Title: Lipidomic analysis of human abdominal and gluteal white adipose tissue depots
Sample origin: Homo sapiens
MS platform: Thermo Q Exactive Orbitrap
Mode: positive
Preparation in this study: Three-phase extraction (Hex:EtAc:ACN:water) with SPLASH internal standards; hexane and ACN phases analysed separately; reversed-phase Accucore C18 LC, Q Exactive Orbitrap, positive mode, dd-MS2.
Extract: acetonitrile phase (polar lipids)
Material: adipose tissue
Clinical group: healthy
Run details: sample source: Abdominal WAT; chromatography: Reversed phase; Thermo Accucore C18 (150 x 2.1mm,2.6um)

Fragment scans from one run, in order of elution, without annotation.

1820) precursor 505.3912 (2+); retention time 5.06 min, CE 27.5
71.086	230
73.029	65
80.055	76
80.949	90
83.086	84
85.102	200
87.045	143
89.060	999
96.963	135
102.068	69
107.071	67
133.086	853
149.117	157
163.112	118
164.921	188
177.112	285
216.923	108
221.139	64
232.908	297
300.896	193
379.236	361
385.179	91

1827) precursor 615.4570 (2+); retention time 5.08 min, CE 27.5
85.102	134
87.045	198
89.060	934
96.965	61
97.102	92
102.068	76
107.071	61
111.117	45
117.092	151
121.123	48
124.081	82
131.071	71
131.107	31
133.086	999
146.094	49
149.118	121
155.099	60
177.113	386
221.139	86
239.150	41
265.165	37
343.133	50

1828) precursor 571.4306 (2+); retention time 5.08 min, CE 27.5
80.055	44
83.086	43
85.102	179
87.045	197
89.060	965
96.962	46
96.966	40
97.102	57
102.068	54
107.071	65
111.117	41
117.092	90
124.081	69
131.071	57
133.086	999
146.094	42
149.117	155
164.921	68
175.097	40
177.113	332
221.139	96
283.176	45

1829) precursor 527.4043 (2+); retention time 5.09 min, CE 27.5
73.066	66
80.055	77
83.086	60
85.102	169
87.045	135
89.060	999
96.963	53
97.102	56
107.071	69
117.092	66
124.081	54
131.071	42
133.086	916
134.090	49
149.118	215
155.099	64
164.921	145
177.112	326
221.139	59
283.176	66
327.202	53
357.148	47

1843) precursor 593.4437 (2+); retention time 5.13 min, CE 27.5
83.086	51
85.102	208
87.045	206
89.060	999
96.962	50
97.102	86
102.068	62
107.071	65
111.117	32
117.091	116
121.123	40
124.081	65
131.071	59
133.086	997
146.094	39
149.118	146
155.100	55
175.097	47
177.113	382
199.126	52
221.139	65
265.165	33

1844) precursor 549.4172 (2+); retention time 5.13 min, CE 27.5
80.055	54
83.086	82
85.102	217
87.045	185
89.060	999
96.964	111
97.102	73
102.068	95
107.071	49
117.091	93
121.123	39
124.081	89
131.071	49
133.086	906
149.118	197
155.099	89
175.097	37
177.113	386
199.126	42
221.139	77
265.165	41
379.236	64

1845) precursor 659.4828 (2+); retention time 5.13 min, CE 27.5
96.962	45
96.966	27
97.102	72
102.068	46
107.071	26
111.117	37
117.091	107
121.123	32
124.081	82
131.071	100
133.086	999
149.118	166
155.099	30
159.102	25
175.097	29
177.113	436
199.126	33
221.139	83
283.176	40
327.203	24
371.164	24
700.315	24

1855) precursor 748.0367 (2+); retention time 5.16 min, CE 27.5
111.117	74
113.060	43
117.092	152
131.071	82
133.086	999
134.090	36
155.100	45
159.077	99
163.039	83
164.921	35
175.097	45
177.113	304
203.107	36
219.102	169
220.105	127
221.139	113
259.170	538
260.173	412
261.177	76
283.176	49
306.852	77
663.098	46

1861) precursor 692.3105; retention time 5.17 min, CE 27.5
83.050	178
163.016	52
260.993	27
392.991	49
423.002	999
453.048	21
483.059	115

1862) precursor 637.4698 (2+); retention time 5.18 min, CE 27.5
89.060	932
96.963	107
97.102	59
102.068	55
107.071	40
111.118	60
117.092	119
124.081	84
131.071	70
133.086	999
149.118	126
155.099	44
175.097	49
177.113	395
199.126	60
221.139	102
283.176	41
337.025	79
393.088	108
469.120	63
525.182	435
581.244	826

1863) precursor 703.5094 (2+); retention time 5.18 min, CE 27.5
97.102	75
102.068	36
111.117	57
117.091	160
124.081	43
131.070	68
133.086	999
134.090	39
149.118	81
155.099	47
161.118	42
175.097	46
177.113	384
184.074	115
199.126	41
221.139	79
226.952	71
283.176	41
288.923	44
309.191	34
367.080	50
499.079	33

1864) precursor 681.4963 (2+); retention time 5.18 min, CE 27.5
96.962	30
96.965	31
97.102	73
102.068	30
111.117	57
113.060	37
117.091	183
121.123	28
124.081	50
131.070	78
133.086	999
146.094	25
149.118	139
155.099	40
159.102	27
175.097	52
177.112	367
184.074	34
219.123	26
221.139	92
283.176	38
327.202	41

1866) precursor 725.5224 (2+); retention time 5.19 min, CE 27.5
102.068	52
111.117	39
113.060	29
117.092	158
124.081	73
131.070	63
133.086	999
149.118	34
153.599	24
155.099	43
161.117	25
164.921	37
175.097	30
177.112	377
199.126	31
221.139	99
283.175	30
300.896	44
335.125	60
368.883	25
385.180	34
521.167	70

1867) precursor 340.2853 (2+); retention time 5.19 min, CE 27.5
57.071	49
58.066	581
62.061	72
66.351	65
66.353	59
81.071	187
84.081	92
90.977	49
102.092	103
123.117	687
140.144	265
155.143	50
212.165	149
258.170	999
259.174	58
283.264	741
284.267	64
322.249	59
340.285	470
380.280	92
397.308	219
540.427	100

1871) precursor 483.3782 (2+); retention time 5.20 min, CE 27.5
71.086	186
80.949	98
83.086	71
85.102	147
87.045	97
89.060	999
90.064	47
90.977	48
96.963	86
97.102	83
107.071	88
117.091	59
124.081	45
133.086	882
135.117	113
149.118	190
164.921	54
177.112	293
220.935	48
283.176	77
288.923	76
357.147	186

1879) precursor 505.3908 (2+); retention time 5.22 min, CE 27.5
71.086	182
73.066	60
80.948	57
85.102	155
87.045	122
89.060	999
90.977	62
96.963	144
102.068	87
107.071	57
117.091	79
124.081	70
133.086	849
135.117	61
149.118	189
164.921	121
177.113	326
216.923	62
232.908	216
300.896	83
379.235	313
385.179	101

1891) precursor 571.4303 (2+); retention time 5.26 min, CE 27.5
80.055	36
83.086	54
85.102	192
87.045	182
89.060	999
96.965	61
97.102	50
102.068	51
107.071	53
117.091	87
121.123	34
124.081	63
131.071	52
133.086	933
146.094	32
149.118	173
155.099	56
164.921	33
177.113	363
199.126	32
221.139	68
283.175	34

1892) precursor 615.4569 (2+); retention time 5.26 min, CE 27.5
85.102	129
87.045	177
89.060	922
96.965	46
97.102	67
102.068	48
107.071	42
117.092	110
121.123	38
124.081	71
130.087	30
131.071	56
133.086	999
146.094	44
149.118	139
175.097	41
177.113	342
199.126	50
221.139	97
239.150	25
265.165	31
283.176	42

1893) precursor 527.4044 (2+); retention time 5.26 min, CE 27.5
73.029	41
73.066	65
80.055	67
85.102	211
87.045	167
89.060	999
97.102	57
102.068	75
107.071	89
117.092	72
121.123	48
124.081	71
131.071	66
133.086	912
149.118	194
164.921	137
177.113	379
221.139	70
283.176	59
306.853	61
327.202	43
357.148	47

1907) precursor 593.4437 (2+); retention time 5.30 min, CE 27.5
83.086	50
85.102	162
87.045	206
89.060	999
96.964	87
97.102	72
102.068	54
107.071	54
111.117	46
117.092	91
121.123	55
124.081	90
131.071	54
133.086	928
146.094	40
149.118	154
155.099	88
177.113	415
199.126	47
221.139	74
283.175	46
355.070	44

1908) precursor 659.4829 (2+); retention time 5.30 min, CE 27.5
96.964	65
97.102	69
102.068	39
107.071	32
111.117	37
117.091	138
121.123	38
124.081	68
131.071	73
133.086	999
134.090	35
146.094	42
149.118	136
155.099	49
168.107	26
175.097	44
177.113	412
199.126	39
221.139	92
265.165	27
283.176	50
327.202	31

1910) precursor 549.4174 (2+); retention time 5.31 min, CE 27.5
83.086	58
85.102	184
87.045	168
89.060	999
96.963	50
97.102	65
102.068	95
107.071	53
111.117	42
117.092	80
121.123	42
124.081	76
131.071	58
133.086	928
149.118	155
155.099	48
175.097	45
177.112	342
199.126	67
221.138	70
283.176	47
379.236	46

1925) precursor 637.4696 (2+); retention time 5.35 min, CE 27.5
89.060	882
96.964	75
97.102	68
102.068	82
107.071	44
111.117	47
117.092	175
121.123	45
124.081	53
131.071	84
133.086	999
146.094	52
149.118	166
155.099	55
177.113	411
199.126	45
221.139	84
337.024	47
393.087	86
469.118	37
525.182	255
581.244	538

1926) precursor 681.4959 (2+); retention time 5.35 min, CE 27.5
96.962	37
96.966	25
97.102	100
102.068	74
111.117	54
117.092	160
124.081	79
131.070	84
131.107	26
133.086	999
134.090	26
149.118	122
155.100	67
161.117	30
175.097	68
177.113	408
199.126	67
221.139	88
239.149	34
265.165	30
283.176	47
327.203	38

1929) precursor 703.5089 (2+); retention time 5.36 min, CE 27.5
97.102	61
102.068	38
113.060	29
117.092	141
124.081	70
131.071	88
133.086	999
146.094	48
149.118	39
155.099	38
161.117	28
177.113	412
184.074	153
199.126	103
221.139	47
226.952	39
283.176	40
288.923	81
327.201	30
367.080	115
499.079	37
581.346	28

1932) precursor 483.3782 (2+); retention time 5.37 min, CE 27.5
71.086	241
80.949	62
83.086	71
85.102	154
87.045	108
89.060	999
96.962	63
97.102	93
107.071	62
113.000	261
124.081	55
125.097	57
133.086	833
135.117	107
149.117	128
173.058	67
177.113	255
189.113	64
220.935	63
283.175	101
288.923	56
357.147	164

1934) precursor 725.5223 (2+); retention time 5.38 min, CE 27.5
102.068	92
117.092	112
131.071	78
133.086	999
143.536	38
146.094	47
155.100	54
164.921	47
177.113	303
221.139	58
232.897	50
232.908	40
283.175	61
300.896	80
317.886	60
335.126	100
385.179	95
413.268	39
521.166	98
757.296	42
1150.237	38
1405.844	40

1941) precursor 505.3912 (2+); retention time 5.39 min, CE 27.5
71.086	211
73.066	71
85.102	186
87.045	135
89.060	999
96.965	128
97.102	75
102.092	68
107.071	94
133.086	951
135.117	64
149.118	173
159.063	72
164.921	129
177.113	341
216.923	71
221.139	67
232.908	262
283.176	70
300.896	140
379.235	174
385.179	69

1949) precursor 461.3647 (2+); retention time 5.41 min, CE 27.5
66.359	107
66.361	190
71.086	181
83.086	83
85.102	205
87.045	114
89.060	999
96.964	142
102.068	73
107.071	125
120.988	125
121.102	60
121.123	59
133.086	806
135.117	256
149.118	108
149.133	64
177.113	267
191.180	65
221.139	78
222.880	101
311.295	64

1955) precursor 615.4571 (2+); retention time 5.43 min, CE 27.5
85.102	192
87.045	249
89.060	999
96.962	32
96.965	44
97.102	58
102.068	56
107.071	62
111.118	37
117.091	124
121.123	47
124.081	61
131.071	78
133.086	974
146.094	41
149.118	166
155.099	37
175.097	38
177.113	401
199.126	35
221.139	75
283.176	47
